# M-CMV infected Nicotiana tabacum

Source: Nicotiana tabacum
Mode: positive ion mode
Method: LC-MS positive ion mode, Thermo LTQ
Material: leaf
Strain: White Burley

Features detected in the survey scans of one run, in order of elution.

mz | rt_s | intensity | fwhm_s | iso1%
748.6 | 374 | 4.3e4 | 2 | 35
595.3 | 374 | 3.1e4 | 4 | 33
810.8 | 374 | 3.0e4 | 6 | -
585.7 | 374 | 2.0e4 | 3 | -
884.6 | 374 | 1.8e4 | 5 | -
938.2 | 374 | 1.7e4 | 3 | -
429.5 | 374 | 1.6e4 | 4 | -
594.3 | 374 | 6.2e4 | 4 | 33
747.8 | 374 | 4.5e4 | 4 | -
882.4 | 374 | 3.8e4 | 5 | -
846.7 | 374 | 3.7e4 | 4 | 49
837.7 | 374 | 1.8e4 | 8 | -
840.5 | 375 | 6.0e4 | 6 | 56
889.9 | 375 | 4.9e4 | 8 | -
742.5 | 375 | 4.6e4 | 2 | 45
846.4 | 375 | 3.4e4 | 6 | 53
655.4 | 375 | 2.7e4 | 5 | 58
865.0 | 375 | 2.3e4 | 4 | -
979.9 | 375 | 2.0e4 | 7 | -
653.9 | 375 | 2.0e4 | 4 | -
645.5 | 375 | 1.6e4 | 5 | 59
871.8 | 375 | 1.5e4 | 7 | -
941.7 | 375 | 1.4e4 | 10 | -
768.5 | 375 | 7.9e4 | 4 | -
682.4 | 375 | 7.3e4 | 3 | -
880.0 | 375 | 6.4e4 | 12 | -
773.8 | 375 | 4.7e4 | 4 | 76
640.5 | 375 | 4.5e4 | 3 | 55
886.7 | 375 | 2.8e4 | 12 | -
684.5 | 375 | 2.7e4 | 3 | -
850.8 | 375 | 2.5e4 | 5 | 58
909.6 | 375 | 2.5e4 | 6 | -
674.5 | 375 | 2.3e4 | 3 | -
763.7 | 375 | 2.0e4 | 5 | -
893.6 | 375 | 1.8e4 | 8 | 72
740.5 | 375 | 1.8e4 | 8 | -
160.9 | 376 | 7.9e4 | 9 | -
681.7 | 376 | 7.6e4 | 2 | -
702.5 | 376 | 6.8e4 | 3 | -
278.5 | 376 | 2.6e4 | 6 | -
919.8 | 376 | 2.3e4 | 6 | 60
707.8 | 376 | 2.3e4 | 2 | 63
642.5 | 376 | 2.2e4 | 5 | -
839.7 | 376 | 2.1e4 | 5 | -
624.8 | 376 | 1.9e4 | 3 | -
664.6 | 376 | 1.6e4 | 3 | -
980.2 | 376 | 1.6e4 | 3 | -
446.3 | 376 | 1.5e4 | 5 | -
872.4 | 376 | 1.4e4 | 5 | -
654.5 | 376 | 4.7e4 | 4 | -
876.8 | 376 | 4.4e4 | 9 | 74
887.8 | 376 | 4.3e4 | 10 | 67
651.6 | 376 | 2.4e4 | 2 | -
855.6 | 376 | 2.4e4 | 2 | 69
844.6 | 376 | 2.4e4 | 5 | -
863.4 | 376 | 2.2e4 | 5 | -
915.5 | 376 | 2.1e4 | 5 | -
937.8 | 376 | 2.0e4 | 3 | 93
632.6 | 376 | 1.9e4 | 5 | -
951.6 | 376 | 1.7e4 | 6 | 84
949.7 | 376 | 1.6e4 | 7 | -
821.8 | 376 | 1.6e4 | 9 | -
628.0 | 376 | 1.5e4 | 2 | -
823.5 | 376 | 1.5e4 | 3 | -
643.4 | 376 | 1.5e4 | 8 | -
833.8 | 376 | 1.4e4 | 9 | -
911.8 | 376 | 1.4e4 | 9 | -
845.4 | 376 | 7.5e4 | 5 | -
784.5 | 376 | 3.2e4 | 5 | 73
953.8 | 376 | 3.0e4 | 3 | 77
391.3 | 376 | 2.9e4 | 11 | -
842.6 | 376 | 2.8e4 | 5 | -
908.7 | 376 | 2.1e4 | 7 | -
789.8 | 376 | 2.0e4 | 4 | 69
991.9 | 376 | 1.6e4 | 3 | -
976.1 | 376 | 1.6e4 | 2 | 71
637.7 | 377 | 6.5e4 | 3 | -
698.4 | 377 | 5.6e4 | 2 | -
615.8 | 377 | 5.3e4 | 2 | -
880.4 | 377 | 4.9e4 | 3 | -
141.1 | 377 | 3.2e4 | 6 | -
948.6 | 377 | 1.5e4 | 4 | -
738.5 | 377 | 1.5e4 | 2 | -
882.0 | 377 | 5.5e4 | 4 | -
385.5 | 377 | 2.6e4 | 2 | 42
866.2 | 377 | 1.6e4 | 2 | -
720.9 | 377 | 1.4e4 | 4 | 67
376.3 | 378 | 2.1e4 | 9 | -
95.5 | 379 | 8.0e4 | 3 | -
93.0 | 379 | 4.7e4 | 14 | -
187.0 | 379 | 4.3e4 | 14 | -
139.1 | 379 | 3.9e4 | 8 | -
200.1 | 379 | 2.8e4 | 32 | -
301.3 | 379 | 1.8e4 | 15 | -
206.1 | 379 | 1.4e4 | 36 | -
200.9 | 380 | 3.8e4 | 14 | -
202.1 | 380 | 2.6e4 | 24 | -
203.1 | 381 | 3.2e4 | 16 | -
287.0 | 381 | 2.6e4 | 6 | -
198.1 | 381 | 8.1e4 | 33 | -
205.1 | 381 | 6.2e4 | 21 | -
195.2 | 381 | 4.2e4 | 3 | -
94.1 | 382 | 1.5e4 | 19 | -
105.9 | 382 | 5.4e4 | 13 | -
204.1 | 384 | 3.7e4 | 23 | -
295.1 | 384 | 2.7e4 | 9 | -
193.9 | 384 | 2.1e4 | 9 | -
196.9 | 384 | 4.3e4 | 23 | -
303.5 | 385 | 2.0e4 | 7 | -
188.1 | 387 | 1.8e4 | 18 | -
213.0 | 388 | 1.5e4 | 16 | -
195.2 | 390 | 5.7e4 | 17 | -
295.9 | 391 | 1.6e4 | 5 | -
194.0 | 391 | 2.2e4 | 19 | -
184.1 | 392 | 3.7e4 | 34 | -
95.5 | 394 | 2.9e4 | 3 | -
95.8 | 397 | 5.6e4 | 2 | -
210.0 | 397 | 3.3e4 | 29 | -
95.6 | 399 | 2.3e4 | 3 | -
303.5 | 439 | 1.4e4 | 4 | -
